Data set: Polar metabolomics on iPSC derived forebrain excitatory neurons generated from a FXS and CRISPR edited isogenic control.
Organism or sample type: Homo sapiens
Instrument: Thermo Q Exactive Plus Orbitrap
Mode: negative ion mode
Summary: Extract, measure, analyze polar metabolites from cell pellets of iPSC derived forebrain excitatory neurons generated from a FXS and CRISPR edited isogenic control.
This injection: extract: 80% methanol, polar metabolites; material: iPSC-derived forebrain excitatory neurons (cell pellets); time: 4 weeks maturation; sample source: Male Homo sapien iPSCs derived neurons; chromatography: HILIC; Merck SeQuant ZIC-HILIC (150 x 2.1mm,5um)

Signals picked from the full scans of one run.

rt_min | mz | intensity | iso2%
1.90 | 778.577 | 1.2e5 | -
1.90 | 742.541 | 1.2e5 | -
1.90 | 369.301 | 1.1e5 | -
1.90 | 381.374 | 5.7e4 | -
1.90 | 307.157 | 3.7e4 | -
1.91 | 564.345 | 1.4e5 | -
1.91 | 524.277 | 6.7e4 | -
1.91 | 353.199 | 6.4e4 | -
1.91 | 315.137 | 5.6e4 | -
1.91 | 688.493 | 5.4e4 | -
1.91 | 341.270 | 5.4e4 | -
1.91 | 559.437 | 5.3e4 | -
1.91 | 563.432 | 5.0e4 | -
1.91 | 577.448 | 3.9e4 | -
1.91 | 545.458 | 3.9e4 | -
1.91 | 406.270 | 3.8e4 | -
1.91 | 521.531 | 3.3e4 | -
1.91 | 575.432 | 3.3e4 | -
1.93 | 535.522 | 2.0e5 | -
1.93 | 277.185 | 1.7e5 | -
1.93 | 239.060 | 1.6e5 | -
1.93 | 473.400 | 1.5e5 | -
1.93 | 279.127 | 1.3e5 | -
1.93 | 562.521 | 1.3e5 | -
1.93 | 321.220 | 1.1e5 | -
1.93 | 714.509 | 1.1e5 | -
1.93 | 388.156 | 1.0e5 | -
1.93 | 70.816 | 7.4e4 | -
1.93 | 313.079 | 6.8e4 | -
1.93 | 327.181 | 6.7e4 | -
1.93 | 305.216 | 5.5e4 | -
1.93 | 339.327 | 5.2e4 | -
1.93 | 341.306 | 4.5e4 | -
1.93 | 323.169 | 4.0e4 | -
1.93 | 509.477 | 3.8e4 | -
1.93 | 333.280 | 3.7e4 | -
1.93 | 425.401 | 3.5e4 | -
1.93 | 448.138 | 2.2e5 | -
1.93 | 534.490 | 1.3e5 | -
1.93 | 563.552 | 1.3e5 | -
1.93 | 572.482 | 1.1e5 | -
1.93 | 522.490 | 1.1e5 | -
1.93 | 325.311 | 9.7e4 | -
1.93 | 599.501 | 9.3e4 | -
1.93 | 565.448 | 8.3e4 | -
1.93 | 561.453 | 8.2e4 | -
1.93 | 627.532 | 7.1e4 | -
1.93 | 596.335 | 7.1e4 | -
1.93 | 285.223 | 5.7e4 | -
1.93 | 429.374 | 5.0e4 | -
1.93 | 540.272 | 4.9e4 | -
1.93 | 537.526 | 4.3e4 | -
1.93 | 319.228 | 4.2e4 | -
1.93 | 547.438 | 4.2e4 | -
1.93 | 353.343 | 3.8e4 | -
1.93 | 539.524 | 3.7e4 | -
1.95 | 870.588 | 2.3e5 | -
1.95 | 286.215 | 1.6e5 | -
1.95 | 314.247 | 1.4e5 | -
1.95 | 282.252 | 1.3e5 | -
1.95 | 671.467 | 1.2e5 | -
1.95 | 135.038 | 1.1e5 | -
1.95 | 295.228 | 8.0e4 | -
1.95 | 550.521 | 7.2e4 | -
1.95 | 816.543 | 6.8e4 | -
1.95 | 226.092 | 5.0e4 | -
1.95 | 697.292 | 8.9e4 | -
1.95 | 508.474 | 8.0e4 | -
1.95 | 536.524 | 6.5e4 | -
1.95 | 399.158 | 6.3e4 | -
1.95 | 244.120 | 5.3e4 | -
1.95 | 309.153 | 4.9e4 | -
1.95 | 581.343 | 4.2e4 | -
1.95 | 267.233 | 3.1e4 | -
1.97 | 565.540 | 2.1e5 | -
1.97 | 716.525 | 1.8e5 | -
1.97 | 543.443 | 1.7e5 | -
1.97 | 868.572 | 1.5e5 | -
1.97 | 239.201 | 1.5e5 | -
1.97 | 134.894 | 1.4e5 | -
1.97 | 291.200 | 1.3e5 | -
1.97 | 645.451 | 1.2e5 | -
1.97 | 257.212 | 1.1e5 | -
1.97 | 243.116 | 1.1e5 | -
1.97 | 311.223 | 1.0e5 | -
1.97 | 790.525 | 9.9e4 | -
1.97 | 307.192 | 9.3e4 | -
1.97 | 118.004 | 8.6e4 | -
1.97 | 699.497 | 7.6e4 | -
1.97 | 307.204 | 6.8e4 | -
1.97 | 291.161 | 6.6e4 | -
1.97 | 339.291 | 5.7e4 | -
1.97 | 251.166 | 5.5e4 | -
1.97 | 283.229 | 5.0e4 | -
1.97 | 327.254 | 4.7e4 | -
1.97 | 628.536 | 4.2e4 | -
1.97 | 238.092 | 4.1e4 | -
1.98 | 303.233 | 1.8e5 | -
1.98 | 279.233 | 1.3e5 | -
1.98 | 647.466 | 1.3e5 | -
